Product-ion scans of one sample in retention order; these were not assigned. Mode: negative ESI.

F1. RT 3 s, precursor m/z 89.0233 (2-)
strong (>30%): 89.0235
weak (<5%): 71.0129 87.0078

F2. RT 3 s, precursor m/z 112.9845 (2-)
strong (>30%): 68.9947
medium (5-30%): 112.9846

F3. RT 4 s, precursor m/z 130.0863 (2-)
strong (>30%): 130.0867
weak (<5%): 58.9390 64.4204 74.0293 76.8839 77.2312 80.7006 88.4093 88.5593 96.2308 97.4844 133.4410 133.4536 138.5740

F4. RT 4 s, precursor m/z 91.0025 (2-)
strong (>30%): 59.0128 74.9897 93.0004
medium (5-30%): 74.1814 77.4731 77.8385 77.9473 80.8708 80.9272 84.5708 84.5759 84.6779 88.5439 108.0078

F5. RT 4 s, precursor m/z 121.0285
strong (>30%): 121.0287
weak (<5%): 58.9392 77.9041 77.9281 77.9477 77.9523 85.1167 89.1211 91.0176 93.0333

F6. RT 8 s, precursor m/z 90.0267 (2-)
strong (>30%): 90.0269
medium (5-30%): 68.8194 71.1128 74.1770 77.4367 77.8215 77.9476 84.7061 86.3695
weak (<5%): 50.9887 62.5849 74.4367

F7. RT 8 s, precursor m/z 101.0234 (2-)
strong (>30%): 56.9946 60.9920 73.0285 101.0235
medium (5-30%): 58.9402 59.0126 71.6892 74.7733 74.8294 78.0551 78.1075 81.5589 85.3090 85.3835

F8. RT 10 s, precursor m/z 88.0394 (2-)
strong (>30%): 88.0395
weak (<5%): 54.1236 70.6931 77.2697 77.2749 77.2801 80.7098 80.8222 84.4551 84.4609 84.5094 84.6055 96.2229 107.6165

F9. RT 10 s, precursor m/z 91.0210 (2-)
strong (>30%): 74.9898 93.0004
medium (5-30%): 59.0128 59.9662 91.0213
weak (<5%): 75.9612

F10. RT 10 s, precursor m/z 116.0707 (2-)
strong (>30%): 116.0708
weak (<5%): 77.7635 77.8339 77.8879 77.9316 77.9405 77.9578 81.3059 81.4354 81.4582 96.2195 107.8697 108.4033 133.1510

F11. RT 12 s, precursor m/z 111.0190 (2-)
strong (>30%): 111.0191
weak (<5%): 74.8734 78.1629 78.1895 78.1945 81.6592 81.7074 85.4116 85.4321 85.4687 93.7651 96.2273 98.3935 121.7883

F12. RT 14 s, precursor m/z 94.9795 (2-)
strong (>30%): 76.9690 94.9797

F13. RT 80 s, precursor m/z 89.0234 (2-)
strong (>30%): 89.0234
weak (<5%): 54.1273 67.8621 70.7446 71.0127 73.5833 76.8191 76.9947 77.0476 80.1295 83.9587 84.1732 87.0076 96.7162

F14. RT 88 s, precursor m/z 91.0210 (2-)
strong (>30%): 74.9897 93.0004
medium (5-30%): 59.9662 91.0212
weak (<5%): 59.0127 75.9610

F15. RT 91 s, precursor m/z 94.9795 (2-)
strong (>30%): 76.9690 94.9796

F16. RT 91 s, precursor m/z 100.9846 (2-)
strong (>30%): 56.9947 60.9920
medium (5-30%): 57.6639 70.7515 77.0331 77.0536 77.0788 77.0836 77.1351 80.5434 80.5911 84.1949 84.2470 88.2119

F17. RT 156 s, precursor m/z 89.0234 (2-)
strong (>30%): 89.0235
weak (<5%): 58.9351 67.2963 67.3660 71.0127 73.0004 73.1902 76.2757 79.7604 79.7900 83.3624 87.0074 96.2211 107.8778

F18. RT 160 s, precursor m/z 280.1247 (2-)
strong (>30%): 96.9592 280.1251
weak (<5%): 79.9564 463.2904

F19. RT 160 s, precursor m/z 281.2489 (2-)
strong (>30%): 281.2491
medium (5-30%): 96.9591 98.9553
weak (<5%): 79.9563 98.9629 300.3731

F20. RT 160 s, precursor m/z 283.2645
strong (>30%): 283.2648

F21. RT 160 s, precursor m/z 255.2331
strong (>30%): 255.2335
weak (<5%): 205.0886

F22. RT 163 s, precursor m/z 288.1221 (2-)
strong (>30%): 96.9592 288.1225
weak (<5%): 79.9564 479.2835

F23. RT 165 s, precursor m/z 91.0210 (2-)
strong (>30%): 74.9898 93.0004
medium (5-30%): 59.9663 91.0212
weak (<5%): 59.0125 75.9613

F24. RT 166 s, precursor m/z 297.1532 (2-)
strong (>30%): 183.0119 297.1549
medium (5-30%): 96.9591 119.0494
weak (<5%): 79.9563 170.0039 197.0278

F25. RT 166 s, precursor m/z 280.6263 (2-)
strong (>30%): 96.9592 280.6266
weak (<5%): 79.9563 95.9516 97.9585 98.9551

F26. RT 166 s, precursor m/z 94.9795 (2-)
strong (>30%): 76.9690 94.9797

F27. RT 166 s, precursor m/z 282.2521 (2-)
strong (>30%): 282.2526
weak (<5%): 96.9590 98.9548 300.3718

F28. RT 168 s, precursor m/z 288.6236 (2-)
strong (>30%): 96.9591 288.6241
weak (<5%): 79.9563 95.9512 98.9546 480.2872

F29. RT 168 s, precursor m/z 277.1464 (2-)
strong (>30%): 277.1464
medium (5-30%): 79.9564
weak (<5%): 79.5651 96.9586 107.8883 163.0756 262.1590 311.2590 474.3404

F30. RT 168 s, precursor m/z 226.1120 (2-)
strong (>30%): 226.1124
medium (5-30%): 96.9592
weak (<5%): 79.9563 311.1344 355.2649

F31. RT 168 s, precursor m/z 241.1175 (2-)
strong (>30%): 79.9563 241.1178
medium (5-30%): 149.0601 229.0177 253.2174
weak (<5%): 121.0647 175.0759 255.0330

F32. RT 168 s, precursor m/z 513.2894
strong (>30%): 96.9592 513.2912
medium (5-30%): 79.9563

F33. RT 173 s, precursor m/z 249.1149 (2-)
strong (>30%): 249.1154
medium (5-30%): 79.9563 149.0601
weak (<5%): 121.0646 165.0556 175.0761 229.0176 255.0334 269.2134 397.1711 418.2740

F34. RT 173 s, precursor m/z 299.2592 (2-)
strong (>30%): 299.2596
weak (<5%): 96.9591 185.0066

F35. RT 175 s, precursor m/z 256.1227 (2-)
strong (>30%): 79.9563 256.1218
medium (5-30%): 96.9592 163.0758
weak (<5%): 80.9636 226.1108 243.0321 269.2128

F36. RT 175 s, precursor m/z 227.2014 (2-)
strong (>30%): 96.9591 227.2018
medium (5-30%): 98.9544
weak (<5%): 79.9562 83.3874 97.9581 98.9628 107.8852

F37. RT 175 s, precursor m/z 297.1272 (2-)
strong (>30%): 96.9592 183.0118 297.1251
medium (5-30%): 79.9564 119.0495
weak (<5%): 95.9513 98.9550 185.1177 197.0280

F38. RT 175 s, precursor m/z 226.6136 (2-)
strong (>30%): 226.6140
medium (5-30%): 96.9591
weak (<5%): 79.9563 97.9580 98.9549 311.1321 312.1361 356.2680

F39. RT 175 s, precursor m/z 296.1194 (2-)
strong (>30%): 96.9592 296.1197
weak (<5%): 79.9564 95.9514 495.2799

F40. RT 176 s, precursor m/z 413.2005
strong (>30%): 96.9592 413.2016
weak (<5%): 79.9564 98.9549

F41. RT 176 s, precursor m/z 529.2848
strong (>30%): 96.9592 529.2853
medium (5-30%): 79.9563
weak (<5%): 95.9514

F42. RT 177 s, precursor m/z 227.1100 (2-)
strong (>30%): 96.9591 98.9544
medium (5-30%): 79.9563 98.9626 355.2646 357.2754
weak (<5%): 81.9518 313.1434

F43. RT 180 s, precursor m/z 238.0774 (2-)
strong (>30%): 96.9591 238.0778
medium (5-30%): 379.1956
weak (<5%): 79.9562

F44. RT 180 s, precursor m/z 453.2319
strong (>30%): 96.9592 453.2327
weak (<5%): 79.9563

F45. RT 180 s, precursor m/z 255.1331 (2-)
strong (>30%): 255.1341
medium (5-30%): 96.9591
weak (<5%): 79.9562 95.9514 205.0884

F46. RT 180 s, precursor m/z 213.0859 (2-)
strong (>30%): 79.9563 213.0860 346.2155
medium (5-30%): 163.0759 183.1385
weak (<5%): 96.9592 189.0918 243.0340 269.0499 347.2177

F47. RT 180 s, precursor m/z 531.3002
strong (>30%): 96.9591 531.3004
medium (5-30%): 79.9564
weak (<5%): 95.9513 98.9549

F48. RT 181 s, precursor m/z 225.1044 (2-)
strong (>30%): 96.9591 225.1045
medium (5-30%): 79.9563
weak (<5%): 95.9515

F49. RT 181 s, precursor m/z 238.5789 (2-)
strong (>30%): 96.9591 238.5794
medium (5-30%): 380.1994
weak (<5%): 79.9563 97.9585 98.9549

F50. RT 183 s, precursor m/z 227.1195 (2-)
strong (>30%): 227.1182
medium (5-30%): 96.9591 98.9549
weak (<5%): 79.9563 95.9513 98.9632 299.1334 313.1466 355.2650 357.2771

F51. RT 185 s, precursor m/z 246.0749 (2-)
strong (>30%): 246.0753
medium (5-30%): 79.9564 96.9592
weak (<5%): 80.9642 395.1906 412.1953

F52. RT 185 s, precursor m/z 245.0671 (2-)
strong (>30%): 96.9591 245.0672
medium (5-30%): 79.9563 80.9642

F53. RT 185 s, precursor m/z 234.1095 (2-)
strong (>30%): 234.1093
medium (5-30%): 96.9591 409.2061
weak (<5%): 59.0127 79.9563 95.9509 98.9551 327.1263 369.2440 371.2575

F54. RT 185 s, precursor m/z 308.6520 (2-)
strong (>30%): 308.6525
medium (5-30%): 96.9591 164.0712
weak (<5%): 79.9564 95.9512 132.7739 147.0445 154.8703 182.9720 300.3229 453.2311 470.2618

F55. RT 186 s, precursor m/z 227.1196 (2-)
strong (>30%): 227.1188
medium (5-30%): 96.9592 98.9550
weak (<5%): 79.9563 93.0338 95.9514 98.9632 313.1514 355.2661 357.2770

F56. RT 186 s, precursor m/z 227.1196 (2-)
strong (>30%): 227.1188
medium (5-30%): 96.9592 98.9551
weak (<5%): 79.9563 93.0334 98.9628 101.0594 313.1495 355.2655 357.2789

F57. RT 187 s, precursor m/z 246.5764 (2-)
strong (>30%): 246.5770
medium (5-30%): 79.9564 96.9592
weak (<5%): 80.9642 81.9519 97.9584 98.9550 226.1123 396.1940

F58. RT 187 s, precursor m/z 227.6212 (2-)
strong (>30%): 227.6215
medium (5-30%): 96.9591 98.9551
weak (<5%): 79.9560 92.0736 98.9625 107.8707 132.6148 154.6805 356.2686 358.2820

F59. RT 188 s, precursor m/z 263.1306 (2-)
strong (>30%): 96.9592 263.1311
medium (5-30%): 73.0285 79.9564 453.2328
weak (<5%): 155.2425 205.0885 240.1264 248.1277

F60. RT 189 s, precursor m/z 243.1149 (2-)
strong (>30%): 243.1149
medium (5-30%): 96.9592
weak (<5%): 79.9562

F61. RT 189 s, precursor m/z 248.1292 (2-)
strong (>30%): 130.0866 248.1286
medium (5-30%): 79.9562 164.0713
weak (<5%): 91.0545 96.9592 100.0758 112.0760 147.0441

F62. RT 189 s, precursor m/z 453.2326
strong (>30%): 96.9592 453.2327
weak (<5%): 79.9565

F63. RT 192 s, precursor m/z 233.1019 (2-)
strong (>30%): 96.9592 233.1009 369.2440
weak (<5%): 79.9563 370.2476

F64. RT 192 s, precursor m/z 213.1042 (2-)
strong (>30%): 79.9563 95.9514 96.9592 213.1034 367.1953
medium (5-30%): 87.0441 163.0758 219.0702 273.1169 286.1244 287.1326 301.1483 346.2148 382.2191

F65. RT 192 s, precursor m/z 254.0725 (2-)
strong (>30%): 96.9591 254.0728
weak (<5%): 79.9563 411.1853

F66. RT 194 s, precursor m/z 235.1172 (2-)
strong (>30%): 235.1162
medium (5-30%): 96.9592
weak (<5%): 59.0128 79.9564 95.9511 98.9546 98.9628 116.0704 148.0479 164.0717 165.0746 220.1465 329.1451 411.2220

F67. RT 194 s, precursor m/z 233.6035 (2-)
strong (>30%): 96.9591 233.6031
medium (5-30%): 147.0445 164.0713 370.2477
weak (<5%): 79.9563 86.0600 98.0600 98.9551 116.0708 191.0379 327.1287 371.2593

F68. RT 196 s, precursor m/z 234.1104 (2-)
strong (>30%): 234.1102
medium (5-30%): 96.9592 164.0712
weak (<5%): 79.9564 86.0602 91.0542 98.0603 116.0708 147.0445 191.0380 327.1278 371.2594

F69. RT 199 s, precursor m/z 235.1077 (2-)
strong (>30%): 96.9592 98.9549
medium (5-30%): 79.9564 98.9632 165.0746 329.1450 371.2598 373.2711
weak (<5%): 95.9513 164.0715 411.2224

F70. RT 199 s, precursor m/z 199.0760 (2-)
strong (>30%): 79.9564 93.0336 199.0752
medium (5-30%): 163.0760
weak (<5%): 73.0285 155.1069

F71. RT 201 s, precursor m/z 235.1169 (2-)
strong (>30%): 235.1151
medium (5-30%): 96.9591 98.9550
weak (<5%): 79.9563 95.9514 98.9632 165.0739 329.1449 371.2598 373.2716

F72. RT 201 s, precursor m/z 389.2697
strong (>30%): 389.2707

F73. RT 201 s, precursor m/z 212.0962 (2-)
strong (>30%): 96.9591 212.0966
medium (5-30%): 79.9563
weak (<5%): 217.0544

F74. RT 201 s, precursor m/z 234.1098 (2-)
strong (>30%): 234.1100
medium (5-30%): 96.9591
weak (<5%): 79.9562 164.0711 191.0384 327.1270 371.2600

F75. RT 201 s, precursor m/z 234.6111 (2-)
strong (>30%): 234.6116
medium (5-30%): 96.9592
weak (<5%): 79.9563 95.9512 97.9584 98.9549 191.0384 328.1320 372.2627

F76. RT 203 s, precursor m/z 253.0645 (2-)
strong (>30%): 253.0651
medium (5-30%): 79.9564 80.9642 96.9592
weak (<5%): 95.9513 245.0852 409.1701 425.1655

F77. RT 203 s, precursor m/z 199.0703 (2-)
strong (>30%): 79.9564 93.0336 199.0737
medium (5-30%): 163.0760
weak (<5%): 155.1072

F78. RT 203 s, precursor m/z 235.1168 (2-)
strong (>30%): 235.1167
medium (5-30%): 96.9592
weak (<5%): 79.9563 95.9514 98.9550 98.9633 329.1441 373.2737

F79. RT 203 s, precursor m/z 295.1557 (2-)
strong (>30%): 124.0760 257.1664 289.1564 295.1563
medium (5-30%): 94.0652 95.0367 120.0810 166.0868 245.1662 253.1715 287.1407 378.2556 422.2450 466.2355

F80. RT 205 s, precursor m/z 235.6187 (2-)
strong (>30%): 235.6192
medium (5-30%): 96.9592
weak (<5%): 79.9564 95.9513 97.9584 98.9550 329.1436 330.1473 374.2800

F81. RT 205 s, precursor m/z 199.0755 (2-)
strong (>30%): 79.9564 199.0734
medium (5-30%): 93.0336 163.0760
weak (<5%): 155.1071

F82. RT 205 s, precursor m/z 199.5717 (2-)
strong (>30%): 79.9564 199.5720 319.1877
medium (5-30%): 81.9521 130.0865 163.0760 164.0793
weak (<5%): 80.9557 93.0336 94.0369 155.1073 318.1841

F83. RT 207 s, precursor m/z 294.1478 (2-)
strong (>30%): 120.0810 123.0681 124.0760 255.1507 294.1487
medium (5-30%): 95.0367 122.0604 232.6137 241.1349 243.1505 253.1713 257.1661 287.1408 289.1561

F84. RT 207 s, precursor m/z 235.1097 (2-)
strong (>30%): 96.9591
medium (5-30%): 79.9563 95.9513 329.1440
weak (<5%): 98.9548 373.2750

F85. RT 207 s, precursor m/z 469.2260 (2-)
strong (>30%): 96.9592 469.2275
medium (5-30%): 79.9563

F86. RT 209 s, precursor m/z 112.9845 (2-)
strong (>30%): 68.9947
medium (5-30%): 112.9846

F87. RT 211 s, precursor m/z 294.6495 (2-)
strong (>30%): 120.0809 124.0761 294.6504 377.2433
medium (5-30%): 123.0682 125.0796 255.1507 256.1546 257.1666 289.1562 341.1526 342.1555 376.2398 421.2334

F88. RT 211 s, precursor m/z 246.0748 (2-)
strong (>30%): 96.9592 246.0754
medium (5-30%): 395.1909
weak (<5%): 79.9564

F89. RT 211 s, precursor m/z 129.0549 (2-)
strong (>30%): 129.0550
medium (5-30%): 83.2422
weak (<5%): 76.1900 83.2677 83.2731 83.3212 86.3663 87.1579 91.3853 91.3919 96.2292 100.7518 133.0280 138.5693

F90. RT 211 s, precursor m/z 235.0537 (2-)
strong (>30%): 96.9591
medium (5-30%): 79.9563
weak (<5%): 95.9513

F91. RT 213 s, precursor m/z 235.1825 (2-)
strong (>30%): 96.9592
medium (5-30%): 79.9563 95.9512
weak (<5%): 191.0375

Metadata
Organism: Homo sapiens
MS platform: Thermo Q Exactive HF hybrid Orbitrap
Preparation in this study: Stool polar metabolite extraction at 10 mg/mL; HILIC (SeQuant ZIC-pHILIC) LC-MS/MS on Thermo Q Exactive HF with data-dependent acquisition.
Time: infancy
Material: feces
Clinical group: peanut allergic
Run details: allergic infant: Allergic infant; chromatography: HILIC; SeQuant ZIC-pHILIC (150 x 2.1 mm,5um)
Project: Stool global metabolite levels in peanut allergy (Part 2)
